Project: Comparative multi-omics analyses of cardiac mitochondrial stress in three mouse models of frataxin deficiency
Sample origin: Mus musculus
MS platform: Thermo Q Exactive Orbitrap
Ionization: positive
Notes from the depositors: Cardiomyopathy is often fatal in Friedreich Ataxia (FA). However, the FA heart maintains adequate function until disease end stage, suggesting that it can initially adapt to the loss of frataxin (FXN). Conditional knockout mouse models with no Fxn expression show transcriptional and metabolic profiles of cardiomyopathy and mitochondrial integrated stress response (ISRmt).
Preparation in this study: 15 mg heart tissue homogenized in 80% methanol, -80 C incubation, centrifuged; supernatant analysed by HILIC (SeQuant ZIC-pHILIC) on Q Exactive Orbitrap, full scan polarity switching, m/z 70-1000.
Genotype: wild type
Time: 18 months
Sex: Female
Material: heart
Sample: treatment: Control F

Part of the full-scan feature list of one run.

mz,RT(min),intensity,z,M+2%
85.028,6.98,9.6e5,1,-
204.123,7.00,5.1e8,1,1
407.238,7.00,1.6e7,1,3
205.121,7.00,1.8e6,-,-
145.050,7.00,7.8e5,1,-
132.102,7.02,2.5e7,1,-
86.096,7.02,2.0e6,1,-
133.105,7.02,1.7e6,1,-
85.028,7.02,9.8e5,-,-
432.270,7.02,8.0e5,1,-
173.128,7.02,6.9e5,-,-
204.113,7.04,3.3e6,1,-
204.107,7.04,8.9e5,-,-
321.202,7.10,2.6e6,1,-
186.113,7.10,7.4e5,-,-
114.091,7.17,1.5e6,-,-
196.133,7.17,1.1e6,1,-
140.068,7.19,2.3e6,1,-
257.147,7.19,8.0e5,-,-
118.086,7.21,7.8e7,1,-
119.090,7.21,4.3e6,1,-
81.045,7.21,1.7e6,-,-
137.046,7.23,3.4e7,1,-
176.139,7.23,5.9e6,1,4
537.169,7.23,2.6e6,1,4
269.088,7.25,1.5e7,1,1
220.118,7.25,1.0e7,1,1
559.151,7.25,2.8e6,1,5
242.100,7.25,2.4e6,1,-
218.139,7.25,6.5e5,1,-
83.060,7.27,6.0e6,-,-
171.149,7.27,2.8e6,-,-
138.043,7.27,5.3e5,-,-
291.070,7.29,8.0e6,1,1
332.096,7.29,1.6e6,-,-
307.044,7.29,1.3e6,1,7
270.131,7.35,5.9e5,1,-
248.149,7.37,9.4e7,1,1
86.096,7.39,1.2e6,1,-
171.149,7.43,2.8e6,-,-
114.091,7.43,1.7e6,-,-
176.128,7.50,1.0e7,1,-
138.055,7.54,5.5e6,-,-
138.055,7.62,5.7e6,1,-
83.060,7.64,5.4e6,-,-
166.086,7.64,2.4e6,1,-
227.223,7.71,9.1e5,1,-
292.175,7.71,7.9e5,1,-
247.167,7.71,7.0e5,-,-
205.097,7.73,5.1e6,1,-
244.093,7.73,4.1e6,1,-
188.071,7.73,3.2e6,1,-
112.051,7.73,2.7e6,1,-
165.051,7.73,1.9e6,-,-
194.102,7.73,1.1e6,1,-
266.075,7.77,2.4e6,1,-
487.178,7.77,8.4e5,1,11
150.058,7.81,1.5e7,1,4
133.032,7.83,1.6e6,1,4
180.033,7.83,7.4e5,1,-
246.095,7.83,5.6e5,1,-
83.060,7.98,4.5e6,-,-
204.123,8.00,8.2e6,1,-
114.066,8.00,4.5e6,-,-
114.091,8.00,1.5e6,-,-
132.077,8.00,1.4e6,-,-
126.022,8.00,1.1e6,-,-
104.071,8.02,1.9e6,1,-
83.060,8.04,4.6e6,-,-
196.097,8.04,1.5e6,1,-
74.096,8.04,1.2e6,-,-
120.102,8.04,5.3e5,-,-
130.086,8.10,5.9e6,1,-
148.097,8.10,5.6e5,1,-
166.107,8.12,7.1e5,1,-
184.064,8.26,9.9e5,1,6
158.165,8.26,9.5e5,1,-
176.128,8.26,8.8e5,1,-
146.165,8.26,8.3e5,1,-
215.223,8.26,5.4e5,1,-
118.086,8.34,1.5e7,1,-
72.081,8.34,7.6e5,1,-
116.071,8.36,3.2e7,1,-
241.155,8.36,6.7e6,1,-
170.092,8.36,3.0e6,1,-
124.087,8.36,5.3e5,-,-
104.107,8.38,7.1e6,-,-
160.097,8.38,2.2e6,1,-
152.057,8.40,1.1e6,1,-
306.081,8.42,1.6e6,1,-
284.099,8.42,1.3e6,1,-
255.065,8.42,6.9e5,1,-
114.091,8.44,1.5e6,-,-
168.102,8.46,7.7e5,1,-
104.107,8.48,3.9e7,1,-
114.066,8.48,3.2e6,-,-
126.022,8.48,6.2e5,-,-
229.145,8.48,5.8e5,-,-
114.091,8.55,1.6e6,-,-
222.055,8.57,5.4e6,-,-
229.143,8.57,9.2e5,-,-
251.136,8.59,1.0e6,1,-
182.032,8.59,6.1e5,-,-
229.155,8.61,1.2e8,1,1
83.060,8.61,5.0e6,-,-
206.077,8.61,1.4e6,-,-
230.152,8.61,9.8e5,-,-
140.002,8.65,8.5e5,-,-
200.023,8.65,7.4e5,1,-
181.028,8.67,1.0e7,-,-
165.051,8.67,2.7e6,1,14
88.112,8.67,1.9e6,-,-
241.049,8.67,1.7e6,1,-
222.005,8.67,8.5e5,1,-
160.125,8.75,6.3e5,-,-
162.119,8.81,2.9e6,-,-
160.140,8.81,8.9e5,-,-
160.139,8.81,7.8e5,-,-
301.107,8.81,6.4e5,1,-
163.116,8.83,2.9e7,1,1
321.238,8.83,3.7e6,1,3
184.094,8.83,3.2e6,1,-
162.123,8.83,7.3e5,-,-
160.133,8.85,1.2e8,1,-
161.137,8.85,1.0e7,1,-
83.060,8.85,5.8e6,-,-
162.103,8.85,1.1e6,1,-
323.217,8.87,6.3e6,1,2
162.112,8.89,3.7e8,-,-
265.212,8.89,6.5e6,1,-
163.110,8.89,1.3e6,1,17
160.126,8.89,8.7e5,-,-
168.102,8.89,7.5e5,-,-
160.128,8.89,6.8e5,-,-
164.116,8.91,2.0e6,-,-
104.107,8.93,1.1e8,1,-
182.081,8.95,3.1e6,-,-
162.121,8.95,1.1e6,-,-
146.117,8.97,1.6e7,1,-
162.107,8.97,1.8e6,-,-
124.075,8.99,1.1e6,-,-
124.085,9.01,4.7e6,-,-
122.087,9.01,2.7e6,-,-
83.060,9.03,4.5e6,-,-
204.072,9.03,1.5e6,1,16
122.088,9.03,9.8e5,-,-
140.002,9.03,6.7e5,-,-
261.076,9.05,3.8e6,1,-
171.149,9.05,3.0e6,-,-
220.049,9.05,2.4e6,1,-
341.123,9.05,2.4e6,1,-
273.122,9.05,6.9e5,-,-
122.081,9.07,7.8e8,1,1
104.071,9.07,2.0e7,1,-
102.128,9.09,3.0e6,-,-
265.124,9.09,8.8e5,-,-
281.102,9.09,6.1e5,-,-
357.213,9.11,8.0e6,1,2
83.060,9.11,4.5e6,-,-
123.078,9.11,3.0e6,-,-
251.141,9.11,2.9e6,-,-
333.169,9.11,2.1e6,1,-
122.090,9.11,8.1e5,-,-
250.144,9.11,6.7e5,-,-
144.063,9.11,6.1e5,-,-
302.052,9.11,5.5e5,-,-
88.112,9.13,2.0e6,1,-
227.223,9.13,1.1e6,-,-
148.078,9.13,7.8e5,-,-
317.078,9.13,5.8e5,-,-
114.066,9.15,6.6e6,1,-
212.095,9.15,6.2e6,1,5
204.123,9.15,5.7e6,1,-
122.077,9.15,4.0e6,-,-
170.092,9.15,3.6e6,-,-
118.086,9.15,3.1e6,-,-
132.077,9.15,9.5e5,-,-
74.096,9.15,7.6e5,-,-
248.149,9.15,5.5e5,-,-
126.022,9.15,5.4e5,-,-
122.096,9.15,5.3e5,-,-
242.031,9.17,6.4e5,-,-
123.085,9.19,2.1e7,-,-
102.128,9.19,2.7e6,-,-
118.086,9.19,2.6e6,-,-
146.165,9.21,1.5e6,1,-
215.223,9.21,9.8e5,1,-
86.096,9.21,8.1e5,1,-
171.149,9.24,3.2e6,-,-
158.165,9.28,1.5e6,1,-
175.108,9.28,1.0e6,1,-
255.155,9.34,5.5e5,1,-
194.102,9.38,9.2e5,1,-
74.096,9.38,7.9e5,-,-
176.128,9.42,3.9e6,1,-
126.103,9.42,3.0e6,-,-
284.134,9.42,1.1e6,1,-
247.166,9.44,5.3e5,-,-
106.086,9.51,2.0e6,-,-
252.144,9.57,8.1e5,1,-
166.053,9.61,1.0e6,1,5
276.144,9.61,7.2e5,1,-
168.077,9.61,6.0e5,-,-
197.059,9.63,1.2e6,1,4
262.128,9.65,8.8e6,1,1
162.112,9.70,2.4e6,-,-
786.164,9.70,1.3e6,1,9
210.097,9.70,6.9e5,1,-
132.066,9.70,5.9e5,-,-
350.101,9.74,1.0e6,1,-
123.055,9.76,2.8e6,-,-
280.092,9.78,1.8e6,1,-
132.067,9.80,1.6e6,-,-
90.055,9.82,2.7e6,-,-
258.110,9.84,4.3e7,1,1
132.071,9.86,5.2e6,-,-
651.318,9.88,6.2e5,1,-
132.070,9.90,2.5e6,-,-
520.249,9.90,6.7e5,1,-
132.082,9.92,6.1e6,-,-
389.179,9.92,6.1e6,1,3
154.059,9.92,3.9e6,-,-
263.161,9.92,9.0e5,-,-
134.083,9.92,8.0e5,-,-
263.157,9.92,6.0e5,-,-
525.285,9.94,1.4e7,1,4
133.074,9.94,1.0e7,1,-
132.081,9.94,4.5e6,-,-
132.084,9.94,2.1e6,-,-
132.067,9.94,1.8e6,-,-
115.070,9.96,3.3e6,-,-
264.143,9.96,2.7e6,-,-
271.071,9.96,6.2e5,-,-
132.077,9.98,1.0e9,1,-
263.146,9.98,1.5e8,1,1
133.080,9.98,4.3e7,1,1
83.060,9.98,4.7e6,-,-
123.055,9.98,3.3e6,-,-
656.355,9.98,1.8e6,1,5
787.424,9.98,1.5e6,1,-
394.215,9.98,1.3e6,1,-
136.048,9.98,1.1e6,-,-
115.050,9.98,7.5e5,-,-
87.079,9.98,5.8e5,-,-
416.197,9.98,5.5e5,-,-
918.494,9.98,5.3e5,1,-
90.055,10.00,1.3e7,-,-
132.072,10.02,7.3e6,-,-
104.071,10.04,9.0e5,-,-
132.073,10.06,6.1e6,-,-
83.060,10.06,4.7e6,-,-
114.066,10.08,9.4e7,1,-
90.055,10.08,2.9e7,-,-
115.069,10.08,4.5e6,-,-
136.062,10.08,4.0e6,-,-
132.087,10.08,8.1e5,-,-
132.082,10.10,5.0e6,-,-
132.085,10.10,1.1e6,-,-
115.063,10.12,1.0e6,-,-
230.096,10.14,8.8e6,1,6
114.062,10.14,7.2e5,-,-
120.065,10.16,8.5e6,1,-
186.106,10.16,2.2e6,1,4
285.128,10.16,1.1e6,-,-
90.055,10.18,3.3e7,1,-
123.055,10.18,3.4e6,-,-
361.165,10.18,2.8e6,1,5
102.055,10.18,7.1e5,-,-
215.223,10.18,6.0e5,1,-
74.060,10.18,5.2e5,-,-
262.128,10.20,6.4e7,1,1
131.082,10.20,9.7e5,-,-
227.223,10.20,5.6e5,-,-
252.078,10.22,6.5e5,-,-
178.059,10.24,6.7e5,-,-
247.058,10.26,4.1e6,1,-
269.039,10.26,1.1e6,-,-
156.077,10.28,2.1e7,1,-
146.092,10.28,1.5e6,-,-
158.165,10.28,8.9e5,1,-
215.070,10.30,7.1e5,-,-
248.113,10.34,3.2e7,1,1
110.027,10.34,4.3e6,-,-
108.011,10.36,1.1e6,-,-
126.016,10.40,3.4e6,-,-
115.069,10.40,2.4e6,-,-
126.015,10.40,1.4e6,-,-
246.022,10.40,6.1e5,-,-
136.062,10.42,3.6e6,-,-
114.091,10.42,2.0e6,1,-
128.026,10.44,4.3e6,-,-
126.026,10.44,4.3e6,-,-
393.078,10.44,2.2e6,1,-
148.004,10.44,1.1e6,-,-
126.031,10.44,9.5e5,-,-
768.122,10.44,7.7e5,1,-
126.037,10.44,7.2e5,-,-
878.107,10.44,7.0e5,-,-
877.111,10.44,6.2e5,-,-
167.048,10.46,5.7e7,1,1
501.066,10.46,2.2e7,1,17
376.051,10.46,1.9e7,1,-
626.081,10.46,1.4e7,1,23
127.021,10.46,5.5e6,-,-
518.093,10.46,5.5e6,1,-
252.040,10.46,2.8e6,-,-
643.107,10.46,1.1e6,1,28
752.097,10.46,6.1e5,-,-
126.032,10.46,5.4e5,-,-
753.091,10.48,8.4e5,1,-
126.022,10.50,6.9e8,1,5
143.049,10.50,2.6e7,1,5
127.025,10.50,1.6e7,-,-
171.076,10.50,1.2e7,-,-
252.035,10.50,5.6e5,-,-
251.036,10.52,8.0e7,-,-
253.032,10.52,7.3e6,1,1
108.011,10.52,3.0e6,-,-
751.095,10.52,3.0e6,-,-
169.044,10.52,2.7e6,-,-
378.046,10.52,2.2e6,-,-
876.110,10.52,2.0e6,-,-
104.070,10.52,1.7e6,-,-
253.040,10.52,1.0e6,-,-
893.136,10.52,7.6e5,1,-
147.076,10.54,4.6e8,1,1
130.050,10.54,1.4e8,1,-
522.121,10.54,8.7e6,1,13
84.044,10.54,3.7e6,1,-
102.128,10.54,2.8e6,-,-
127.019,10.54,2.6e6,-,-
772.150,10.54,2.0e6,1,28
397.106,10.54,1.1e6,-,-
520.088,10.54,9.8e5,-,-
148.080,10.56,2.6e7,1,1
647.135,10.56,3.8e6,1,20
272.091,10.56,2.0e6,1,-
897.165,10.56,1.5e6,1,32
216.063,10.56,5.3e5,-,-
171.076,10.58,1.3e7,1,-
147.072,10.58,3.1e6,-,-
132.102,10.58,7.5e5,-,-
147.086,10.58,6.2e5,-,-
131.047,10.58,5.9e5,-,-
126.018,10.59,4.0e6,-,-
148.073,10.59,3.6e6,-,-
147.070,10.59,3.2e6,-,-
101.071,10.59,2.3e6,-,-
147.084,10.59,1.4e6,-,-
130.045,10.59,1.1e6,-,-
384.089,10.59,9.2e5,1,12
132.054,10.59,8.2e5,-,-
102.055,10.59,6.4e5,-,-
147.081,10.61,2.4e6,-,-
88.112,10.61,2.3e6,-,-
130.054,10.61,8.4e5,-,-
104.071,10.63,2.2e6,1,-
129.066,10.63,5.9e5,-,-
171.149,10.65,3.4e6,-,-
371.315,10.65,1.1e6,1,-
84.044,10.67,3.1e6,-,-
293.145,10.69,1.1e6,-,-
104.071,10.71,2.3e6,-,-
118.086,10.71,1.8e6,-,-
165.051,10.71,6.0e5,-,-
76.039,10.73,6.7e6,-,-
198.124,10.73,1.4e6,1,-
222.055,10.73,9.9e5,1,-
171.149,10.75,3.2e6,-,-
168.044,10.75,1.1e6,-,-
789.131,10.75,8.4e5,1,13
73.788,10.75,7.1e5,-,-
131.053,10.77,2.6e6,-,-
220.118,10.79,9.1e5,1,-
194.085,10.79,5.8e5,-,-
258.110,10.79,5.3e5,-,-
342.139,10.81,6.1e5,1,-
133.061,10.83,1.3e7,1,1
664.116,10.85,3.2e7,1,6
332.562,10.85,4.3e6,2,-
73.789,10.85,1.4e6,-,-
76.039,10.87,2.1e7,1,1
123.055,10.87,1.6e7,1,-
118.061,10.87,4.5e6,1,-
171.149,10.87,2.8e6,-,-
200.068,10.87,5.9e5,-,-
686.099,10.87,5.2e5,1,-
212.095,10.89,1.5e7,1,5
117.066,10.89,2.7e6,1,6
176.103,10.91,5.6e6,-,-
227.114,10.91,2.8e6,1,-
309.129,10.91,2.3e6,1,2
198.089,10.91,1.8e6,1,-
159.076,10.91,1.6e6,-,-
74.096,10.91,8.8e5,-,-
230.079,10.91,5.6e5,-,-
76.039,10.93,2.0e7,-,-
216.063,10.93,4.2e6,1,-
102.128,10.95,2.5e6,-,-
537.222,10.95,5.9e5,1,-
